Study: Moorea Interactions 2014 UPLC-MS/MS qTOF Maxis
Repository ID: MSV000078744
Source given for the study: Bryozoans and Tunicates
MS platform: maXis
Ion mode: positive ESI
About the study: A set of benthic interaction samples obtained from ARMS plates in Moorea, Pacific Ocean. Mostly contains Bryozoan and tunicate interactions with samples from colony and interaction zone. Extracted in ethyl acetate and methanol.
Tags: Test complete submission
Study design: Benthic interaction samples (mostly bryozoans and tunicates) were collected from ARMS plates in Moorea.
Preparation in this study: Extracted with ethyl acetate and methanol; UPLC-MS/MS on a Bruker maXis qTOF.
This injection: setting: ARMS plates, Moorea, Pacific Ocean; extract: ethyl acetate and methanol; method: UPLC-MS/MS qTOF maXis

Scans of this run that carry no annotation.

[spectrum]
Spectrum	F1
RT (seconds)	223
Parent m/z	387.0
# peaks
178.0|39; 179.0|2; 205.0|100;
206.0|11; 223.0|4

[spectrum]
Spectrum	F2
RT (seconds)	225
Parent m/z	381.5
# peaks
102.0|62; 132.0|74; 141.0|47;
156.0|53; 183.0|100; 193.4|48;
197.0|41; 240.5|18; 241.9|64;
246.7|56; 250.0|77; 251.8|70;
254.3|59; 278.7|58; 284.9|67;
291.5|70; 291.7|71; 296.9|67;
307.0|39; 318.6|12; 330.2|53;
338.7|12; 339.9|71; 340.6|79;
349.0|64; 353.9|59; 360.7|45;
361.0|32; 367.0|56; 379.0|50

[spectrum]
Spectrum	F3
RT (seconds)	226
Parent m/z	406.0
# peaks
107.8|11; 133.0|9; 144.0|13;
161.9|10; 167.0|11; 177.0|15;
178.0|8; 179.0|8; 190.8|11;
205.0|10; 208.9|9; 225.0|18;
249.8|13; 263.0|10; 289.7|10;
293.7|8; 296.7|13; 298.7|12;
308.2|10; 309.7|12; 312.7|11;
319.1|9; 329.5|8; 340.0|10;
346.7|10; 349.2|11; 359.0|9;
359.7|11; 360.3|12; 367.6|10;
383.0|10; 387.9|9; 403.0|10;
403.5|8; 405.6|10; 406.0|100

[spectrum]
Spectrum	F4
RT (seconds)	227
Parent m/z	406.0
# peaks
73.6|20; 74.7|17; 115.7|16;
130.9|13; 133.0|16; 177.0|14;
204.0|15; 205.0|14; 213.9|15;
218.8|14; 221.0|13; 225.0|51;
226.0|15; 230.9|22; 243.8|13;
258.7|18; 264.0|14; 267.3|19;
273.1|13; 281.2|18; 306.2|15;
315.0|15; 320.2|18; 336.9|15;
352.7|14; 358.6|19; 364.7|15;
365.1|15; 366.6|19; 387.1|15;
395.1|21; 402.9|17; 403.1|15;
403.5|33; 403.6|17; 406.0|100

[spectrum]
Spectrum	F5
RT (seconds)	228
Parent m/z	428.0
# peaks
51.7|7; 60.7|6; 72.2|8;
132.9|6; 133.0|17; 144.0|13;
160.3|8; 163.9|5; 166.0|6;
183.0|5; 188.0|6; 199.0|5;
207.0|5; 208.9|6; 224.8|5;
225.0|60; 225.3|5; 226.0|8;
270.8|8; 290.7|9; 305.0|7;
309.0|5; 329.2|6; 330.2|6;
332.3|6; 334.1|8; 350.1|5;
350.7|6; 358.1|6; 368.1|7;
392.6|6; 394.6|5; 409.0|7;
425.5|5; 426.0|6; 428.0|100

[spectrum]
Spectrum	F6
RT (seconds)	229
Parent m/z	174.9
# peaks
55.3|5; 81.0|49; 95.4|39;
96.3|32; 97.9|34; 98.9|28;
99.7|33; 105.9|36; 111.9|36;
115.9|42; 116.9|34; 118.7|49;
118.9|23; 120.8|26; 120.9|40;
122.9|46; 124.9|19; 133.9|45;
136.8|27; 138.9|100; 139.1|56;
139.9|11; 142.9|35; 156.8|19;
156.9|74; 156.9|39; 160.0|13;
164.9|39; 172.9|34; 174.9|33

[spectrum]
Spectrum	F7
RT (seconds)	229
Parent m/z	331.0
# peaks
72.7|39; 147.0|27; 166.9|44;
183.0|44; 214.8|20; 215.8|48;
226.8|30; 234.5|37; 244.8|36;
245.7|52; 246.3|26; 248.2|33;
254.8|28; 258.7|28; 262.7|34;
266.7|35; 271.8|42; 275.7|16;
278.7|31; 294.7|34; 328.0|38;
329.0|27; 329.1|34; 331.0|100

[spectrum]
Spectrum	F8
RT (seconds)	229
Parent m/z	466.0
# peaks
114.0|43; 212.0|23; 213.0|24;
215.0|41; 227.0|28; 256.7|37;
266.0|22; 272.7|35; 274.7|32;
278.0|29; 290.9|27; 292.7|24;
322.0|32; 350.2|28; 353.6|29;
365.0|34; 368.7|24; 370.7|34;
371.7|44; 374.6|22; 377.6|24;
382.1|43; 388.6|28; 397.6|44;
404.2|34; 412.0|100; 413.0|35;
420.0|23; 421.9|26; 428.6|26;
428.6|30; 430.0|26; 431.1|29;
448.0|25; 463.0|26; 463.9|23

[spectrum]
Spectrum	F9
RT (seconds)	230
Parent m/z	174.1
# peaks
57.6|11; 97.9|22; 97.9|15;
101.1|22; 111.3|16; 116.9|29;
120.9|19; 121.8|11; 122.7|21;
124.0|16; 124.9|25; 133.9|26;
134.9|26; 136.9|24; 136.9|46;
138.8|9; 138.9|100; 143.4|11;
150.9|23; 156.9|25; 156.9|28;
157.9|16; 158.2|7; 158.9|19

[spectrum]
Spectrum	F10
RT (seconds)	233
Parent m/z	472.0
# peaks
116.0|13; 128.6|20; 144.0|20;
165.7|15; 166.0|17; 181.0|16;
205.0|11; 219.0|12; 301.9|11;
302.9|17; 312.9|14; 317.7|16;
334.9|19; 337.3|16; 343.3|15;
346.0|15; 354.6|13; 365.9|14;
366.6|21; 371.9|17; 399.8|12;
405.9|12; 412.6|16; 414.6|12;
426.6|14; 430.6|16; 430.6|12;
433.0|20; 441.7|16; 444.4|17;
468.9|23; 468.9|18; 468.9|40;
469.5|15; 472.0|100; 472.0|14

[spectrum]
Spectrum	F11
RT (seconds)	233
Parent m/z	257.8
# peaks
62.6|42; 101.9|37; 102.4|21;
113.4|32; 124.9|35; 136.9|39;
146.4|30; 158.8|44; 160.1|26;
161.9|30; 168.2|14; 168.9|28;
180.8|25; 182.8|16; 194.0|42;
198.8|41; 200.8|32; 212.8|34;
214.9|29; 216.8|34; 217.8|42;
218.8|25; 223.3|31; 224.8|36;
230.8|32; 232.8|25; 234.8|100;
236.8|62; 246.0|40; 252.8|46;
254.8|25; 255.8|16

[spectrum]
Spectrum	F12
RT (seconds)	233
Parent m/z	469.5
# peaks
113.6|74; 133.0|68; 181.0|70;
186.0|65; 199.0|60; 213.0|47;
238.3|47; 250.0|70; 316.8|61;
324.7|63; 329.7|74; 338.2|74;
344.4|77; 346.9|60; 352.7|84;
355.0|84; 362.6|56; 364.3|60;
372.6|77; 373.0|65; 383.9|61;
385.8|53; 389.7|61; 394.6|60;
395.1|53; 401.6|100; 404.6|74;
406.9|67; 412.0|58; 413.0|60;
419.0|53; 422.8|91; 424.5|72;
428.0|84; 461.9|49; 467.0|58

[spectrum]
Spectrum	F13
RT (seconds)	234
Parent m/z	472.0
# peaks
102.0|20; 133.0|44; 144.0|26;
177.0|22; 214.8|17; 235.0|19;
237.0|18; 241.8|16; 252.8|16;
271.0|18; 284.9|30; 314.6|17;
336.0|15; 354.6|26; 355.9|15;
359.8|19; 373.0|17; 378.9|19;
385.6|25; 395.8|15; 397.6|15;
399.1|15; 400.0|15; 407.6|25;
410.0|20; 411.6|20; 412.6|19;
414.0|18; 415.0|18; 427.2|20;
429.6|18; 436.1|23; 447.6|18;
469.5|19; 470.0|24; 472.0|100

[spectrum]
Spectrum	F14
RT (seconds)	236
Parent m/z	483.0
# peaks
133.0|100; 144.0|61; 166.0|59;
177.0|32; 188.0|82; 208.9|53;
216.9|35; 219.0|59; 230.9|45;
230.9|34; 233.4|26; 252.9|28;
253.0|44; 288.7|44; 301.9|27;
341.7|42; 354.1|44; 360.2|37;
363.7|52; 371.0|30; 385.6|32;
392.1|39; 397.6|38; 412.0|44;
417.1|43; 418.1|52; 420.8|43;
427.5|59; 429.6|63; 430.5|43;
433.8|46; 448.6|30; 449.9|46;
479.9|47; 481.0|33; 481.0|28

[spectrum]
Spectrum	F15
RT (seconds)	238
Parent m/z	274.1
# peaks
66.6|20; 85.2|25; 106.0|33;
111.0|21; 124.6|21; 128.9|27;
128.9|22; 137.0|25; 137.4|25;
143.4|28; 147.9|24; 152.9|23;
155.9|24; 164.8|25; 166.8|22;
180.8|24; 195.8|24; 198.8|100;
199.8|22; 208.3|23; 212.8|24;
213.8|20; 215.3|29; 216.0|24;
216.8|87; 221.8|20; 223.3|22;
234.8|96; 234.8|23; 240.8|22;
252.8|25; 252.8|23; 257.1|21;
266.8|22; 268.9|27; 274.1|65

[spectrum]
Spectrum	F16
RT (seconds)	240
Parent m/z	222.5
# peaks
54.4|72; 95.0|36; 109.0|45;
110.8|52; 116.5|38; 118.9|22;
121.9|35; 125.0|56; 126.6|29;
137.3|39; 140.9|38; 141.0|46;
141.9|78; 150.0|100; 152.0|29;
152.9|39; 159.9|62; 160.9|48;
162.8|47; 164.9|42; 168.4|7;
170.9|44; 176.9|42; 178.9|40;
183.0|54; 184.9|41; 185.9|34;
188.9|55; 189.9|62; 194.0|31;
210.0|42

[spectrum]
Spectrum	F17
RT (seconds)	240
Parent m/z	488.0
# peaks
113.0|34; 274.9|26; 292.7|38;
293.7|29; 311.4|38; 318.7|41;
323.8|23; 330.1|37; 330.2|32;
330.9|23; 332.7|29; 346.1|33;
348.2|31; 351.2|27; 353.0|41;
364.6|40; 369.0|27; 370.7|34;
377.4|34; 377.9|25; 392.6|26;
394.7|42; 410.6|25; 413.0|56;
414.6|25; 417.1|22; 428.6|24;
434.4|38; 435.4|32; 439.8|25;
443.4|30; 448.9|33; 451.6|35;
470.0|30; 488.0|100; 488.0|35

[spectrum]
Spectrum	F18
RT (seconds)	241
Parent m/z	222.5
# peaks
58.5|59; 67.6|27; 95.4|27;
100.9|38; 112.9|48; 119.9|38;
123.0|48; 128.9|20; 129.0|47;
131.0|39; 134.3|60; 134.9|41;
136.8|45; 138.8|30; 141.0|100;
143.9|31; 146.9|39; 155.9|20;
160.0|31; 161.0|35; 162.9|34;
166.4|41; 176.9|68; 181.8|54;
182.8|50; 183.8|49; 184.3|35;
184.9|31; 185.4|39; 185.9|29;
190.9|41; 195.0|35; 197.0|50;
200.8|50; 220.0|38; 222.3|40

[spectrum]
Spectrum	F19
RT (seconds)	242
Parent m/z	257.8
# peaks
58.2|33; 62.3|40; 69.3|40;
75.3|15; 112.0|38; 125.1|37;
132.0|44; 136.8|16; 138.9|35;
141.3|10; 155.3|38; 171.9|21;
183.8|60; 184.7|38; 186.2|26;
194.8|37; 196.8|48; 198.8|44;
198.8|33; 198.9|26; 200.3|18;
200.8|41; 200.8|32; 216.8|46;
216.8|43; 217.8|41; 218.8|33;
219.8|56; 228.8|53; 230.8|33;
234.8|34; 236.8|100; 237.8|33;
239.1|32; 242.8|43; 252.8|27

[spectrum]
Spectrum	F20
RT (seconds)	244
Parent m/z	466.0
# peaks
76.5|51; 109.0|45; 123.0|56;
132.9|58; 147.0|51; 148.9|46;
185.0|50; 199.0|46; 211.0|46;
213.0|100; 224.0|53; 237.0|47;
241.0|84; 252.8|55; 253.3|46;
264.9|52; 281.0|49; 282.3|55;
283.0|57; 310.7|62; 315.2|47;
319.0|50; 333.1|62; 334.7|47;
337.0|46; 370.7|52; 374.1|50;
376.6|48; 392.6|46; 392.6|50;
412.7|67; 422.0|46; 430.6|50;
439.6|50; 463.0|52; 464.0|75

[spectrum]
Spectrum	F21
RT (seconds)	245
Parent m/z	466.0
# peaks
82.0|32; 119.0|34; 152.0|32;
158.0|67; 159.0|56; 160.9|34;
161.0|38; 186.8|40; 189.0|32;
199.0|31; 201.0|31; 204.9|38;
213.0|32; 213.0|31; 215.0|45;
272.7|44; 302.0|35; 308.7|35;
313.0|35; 319.0|62; 334.6|39;
337.0|71; 338.0|55; 342.6|44;
350.6|31; 359.6|34; 366.7|32;
368.6|51; 375.6|35; 390.6|48;
397.1|38; 412.0|100; 412.1|44;
413.0|35; 464.0|33; 464.0|32

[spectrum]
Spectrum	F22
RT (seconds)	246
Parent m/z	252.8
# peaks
48.4|35; 115.0|28; 115.9|42;
119.0|25; 127.0|32; 127.9|39;
133.2|35; 138.7|38; 140.2|28;
141.9|32; 147.0|31; 149.0|42;
150.9|31; 157.9|25; 160.8|42;
164.5|35; 180.8|32; 182.8|44;
194.8|41; 195.0|31; 197.3|42;
198.8|75; 199.8|41; 203.8|33;
205.5|26; 209.0|49; 212.3|51;
214.8|41; 216.8|56; 217.8|29;
218.8|45; 225.8|32; 234.8|100;
235.8|73; 235.8|40; 236.8|48

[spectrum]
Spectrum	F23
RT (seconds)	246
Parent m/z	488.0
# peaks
117.0|40; 159.0|39; 197.0|44;
205.0|38; 222.1|28; 241.8|32;
277.9|29; 286.8|35; 293.7|54;
303.9|36; 304.7|36; 316.7|48;
320.6|30; 326.7|44; 330.7|39;
332.7|30; 343.1|36; 350.6|29;
368.7|71; 374.6|40; 374.6|49;
380.6|33; 382.8|38; 388.9|39;
404.6|34; 405.7|37; 412.6|29;
418.0|38; 423.3|30; 428.6|100;
437.2|31; 447.6|29; 470.0|28;
471.0|38; 486.1|37; 488.0|88

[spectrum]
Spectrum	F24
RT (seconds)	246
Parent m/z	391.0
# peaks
98.9|35; 112.9|23; 134.9|34;
144.0|38; 148.9|37; 149.9|38;
181.4|29; 193.6|30; 194.6|10;
199.7|40; 219.0|40; 238.0|7;
238.7|30; 244.0|50; 267.7|46;
268.9|23; 272.7|54; 275.9|50;
284.7|31; 286.7|36; 302.7|31;
311.2|30; 322.7|33; 326.3|56;
329.7|42; 333.1|37; 333.8|35;
336.7|29; 345.2|26; 368.6|37;
389.0|30; 389.0|100; 389.1|32;
389.5|12; 390.9|37; 391.0|17

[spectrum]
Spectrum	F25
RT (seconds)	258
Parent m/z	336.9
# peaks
70.5|56; 75.1|47; 95.2|35;
105.9|55; 154.9|54; 155.6|10;
179.0|33; 190.7|37; 196.1|40;
202.8|39; 213.8|51; 215.8|49;
224.8|47; 242.1|47; 242.8|33;
247.0|44; 252.8|55; 254.7|52;
260.8|100; 260.8|48; 263.0|11;
264.3|12; 264.7|25; 276.7|47;
277.7|52; 278.7|56; 280.4|58;
289.9|29; 294.7|32; 295.7|53;
298.9|5; 307.7|49; 330.7|33;
335.0|38; 337.0|48

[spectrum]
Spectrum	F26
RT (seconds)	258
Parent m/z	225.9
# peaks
58.0|33; 98.9|45; 101.9|23;
101.9|39; 102.0|13; 115.0|27;
121.9|39; 122.9|27; 124.8|40;
131.7|31; 138.9|34; 139.9|23;
156.8|33; 156.9|100; 159.6|41;
160.9|37; 164.8|42; 166.9|38;
167.3|17; 167.5|19; 174.9|37;
176.2|13; 176.9|21; 180.0|30;
184.7|29; 184.9|32

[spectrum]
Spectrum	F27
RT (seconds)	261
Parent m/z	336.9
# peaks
140.5|36; 151.0|36; 155.9|54;
179.3|6; 183.8|48; 210.1|39;
256.0|27; 256.8|28; 258.7|90;
272.9|41; 275.7|32; 276.7|100;
278.7|83; 280.4|50; 288.7|53;
293.8|43; 294.7|82; 296.7|34;
297.7|46; 300.7|61; 306.7|54;
310.7|28; 312.7|44; 314.7|40

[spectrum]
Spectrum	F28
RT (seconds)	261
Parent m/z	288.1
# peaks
97.8|40; 106.0|35; 107.0|43;
123.9|34; 123.9|15; 134.9|23;
143.8|37; 148.9|40; 166.4|45;
177.0|39; 185.8|43; 186.9|24;
200.3|25; 200.4|28; 201.3|20;
201.3|17; 202.0|25; 203.8|100;
209.9|17; 210.9|39; 212.8|42;
213.7|35; 214.3|43; 225.8|61;
226.1|33; 228.1|34; 228.8|30;
229.7|24; 230.8|42; 235.8|28;
246.8|22; 250.8|25; 253.5|15;
256.9|53; 272.1|48; 288.1|41

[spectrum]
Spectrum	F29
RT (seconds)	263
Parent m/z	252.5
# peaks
103.4|28; 112.0|36; 128.9|46;
131.7|17; 133.0|30; 133.5|10;
133.9|48; 136.9|33; 140.8|22;
168.9|34; 172.8|31; 173.4|44;
175.0|32; 176.0|11; 179.0|31;
190.8|36; 192.8|20; 196.0|33;
198.8|40; 200.0|25; 200.8|37;
207.5|40; 214.8|24; 215.0|40;
215.5|37; 216.8|60; 217.8|37;
217.8|34; 218.8|27; 227.3|38;
230.3|27; 234.8|100; 234.8|30;
236.1|11; 249.9|30; 252.8|80

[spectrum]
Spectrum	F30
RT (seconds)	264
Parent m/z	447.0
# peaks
133.9|12; 170.0|16; 184.8|21;
201.1|18; 228.0|8; 246.8|9;
251.0|8; 253.8|20; 255.0|11;
269.8|20; 277.0|11; 278.0|3;
282.1|17; 283.0|9; 312.2|9;
314.0|15; 318.7|9; 330.7|10;
332.2|20; 334.9|12; 338.0|9;
357.4|10; 359.0|9; 372.7|18;
379.6|12; 398.6|11; 414.9|9;
417.0|8; 445.2|15; 447.0|10;
447.0|100; 447.1|6

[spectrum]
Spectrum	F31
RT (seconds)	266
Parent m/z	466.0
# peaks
67.0|23; 70.3|23; 88.6|22;
142.9|26; 149.0|25; 158.0|57;
163.0|21; 172.0|21; 209.0|32;
210.0|22; 211.0|21; 213.0|35;
215.0|40; 227.0|36; 227.0|39;
228.0|34; 235.7|21; 241.0|21;
241.0|55; 241.4|24; 243.0|33;
252.8|22; 293.0|28; 299.0|21;
319.0|51; 320.0|21; 333.0|23;
337.0|89; 338.0|52; 339.2|29;
344.9|22; 391.6|22; 397.9|22;
412.0|100; 413.0|31; 430.0|25

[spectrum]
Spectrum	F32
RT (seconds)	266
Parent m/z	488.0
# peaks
102.0|16; 103.0|17; 135.0|13;
184.9|18; 186.9|15; 218.9|13;
228.8|16; 296.1|17; 321.8|15;
324.5|17; 325.0|15; 326.0|14;
327.0|16; 327.7|15; 344.7|13;
360.7|23; 368.5|16; 375.3|22;
376.6|18; 392.6|14; 394.6|13;
399.7|14; 410.6|14; 412.0|13;
412.6|16; 425.8|18; 429.6|16;
429.9|16; 430.6|19; 432.8|14;
437.1|13; 457.3|14; 470.0|16;
485.0|17; 485.9|13; 488.0|100

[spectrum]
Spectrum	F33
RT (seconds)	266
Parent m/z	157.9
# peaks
74.3|42; 88.9|41; 89.9|46;
97.9|49; 106.9|27; 107.0|13;
107.1|19; 110.5|5; 115.9|41;
116.8|29; 116.9|97; 116.9|11;
120.8|25; 124.9|23; 125.0|7;
133.9|100; 134.0|53; 134.4|45;
134.9|53; 135.0|5; 136.6|25;
136.9|31; 138.5|33; 138.9|35;
140.9|31; 142.9|7; 144.0|11;
152.9|49; 153.7|5

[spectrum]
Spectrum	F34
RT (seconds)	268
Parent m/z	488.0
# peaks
102.0|35; 109.0|16; 155.0|23;
158.8|17; 183.9|23; 230.9|17;
240.0|20; 243.0|15; 256.0|19;
264.9|19; 271.8|25; 298.8|24;
328.2|18; 328.6|20; 332.9|19;
333.6|18; 350.7|25; 362.6|20;
368.9|16; 370.6|15; 392.6|25;
409.6|17; 409.8|16; 412.0|18;
413.0|29; 414.0|17; 438.5|16;
440.5|16; 446.6|36; 450.5|15;
450.6|23; 452.6|18; 470.0|45;
477.2|26; 485.0|27; 488.0|100

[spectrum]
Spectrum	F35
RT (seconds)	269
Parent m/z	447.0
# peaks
56.5|6; 107.0|9; 126.8|5;
127.0|8; 130.0|8; 131.0|7;
151.0|7; 156.4|8; 166.8|7;
209.0|5; 214.0|6; 225.3|5;
226.0|6; 239.0|7; 252.7|7;
256.0|7; 269.8|9; 281.1|5;
285.7|5; 305.7|9; 310.4|6;
318.8|11; 336.9|6; 354.7|5;
356.0|4; 356.7|6; 363.1|8;
380.6|7; 382.0|9; 382.6|4;
397.3|6; 416.6|8; 416.9|5;
438.3|8; 447.0|100; 447.1|7

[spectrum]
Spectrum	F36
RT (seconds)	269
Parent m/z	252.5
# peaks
48.7|48; 81.3|42; 96.0|51;
97.9|32; 103.5|32; 105.0|32;
109.9|30; 116.0|55; 142.2|39;
148.9|35; 156.9|29; 160.2|39;
164.9|22; 167.2|27; 173.8|42;
174.8|28; 175.0|23; 177.8|58;
178.5|35; 178.9|35; 193.9|51;
195.8|27; 198.8|29; 199.8|35;
210.9|32; 212.8|39; 216.3|40;
216.8|100; 218.8|30; 228.7|33;
234.8|65; 235.8|25; 236.8|42;
245.0|31; 250.8|29; 252.8|49

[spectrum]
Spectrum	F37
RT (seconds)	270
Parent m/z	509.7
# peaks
81.1|49; 135.0|48; 199.5|58;
209.0|44; 238.9|55; 272.9|52;
274.3|44; 279.0|47; 329.7|68;
336.2|44; 370.7|36; 373.6|40;
388.7|47; 390.1|44; 390.3|48;
392.6|39; 403.7|53; 406.7|45;
413.9|56; 420.0|56; 420.6|44;
421.1|44; 423.6|42; 427.3|47;
435.6|59; 436.6|51; 446.6|52;
451.6|42; 468.0|61; 474.0|40;
494.9|38; 506.9|49; 507.0|100;
507.0|58; 508.0|40; 510.0|42

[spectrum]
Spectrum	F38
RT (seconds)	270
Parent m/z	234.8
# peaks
46.6|6; 60.8|5; 66.3|43;
85.0|45; 89.6|33; 97.9|32;
106.9|38; 107.0|38; 114.0|57;
118.9|30; 127.0|31; 128.0|30;
132.8|31; 133.0|54; 137.4|49;
138.9|31; 138.9|44; 140.9|33;
141.0|51; 147.0|40; 158.8|39;
160.8|45; 168.8|35; 184.9|100;
193.8|43; 198.8|36; 198.8|28;
200.8|49; 202.8|49; 203.1|30;
214.3|43; 216.8|69; 218.7|29;
223.3|36; 234.8|66

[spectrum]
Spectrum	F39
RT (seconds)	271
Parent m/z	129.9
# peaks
86.7|17; 113.7|77; 116.9|100;
118.9|61; 120.8|56

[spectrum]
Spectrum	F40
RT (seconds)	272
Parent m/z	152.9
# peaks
89.4|33; 97.9|89; 106.0|57;
106.5|85; 109.9|67; 116.9|74;
116.9|62; 119.2|34; 122.0|59;
122.4|100; 127.9|23; 130.9|48;
134.0|66; 134.9|92; 152.9|38
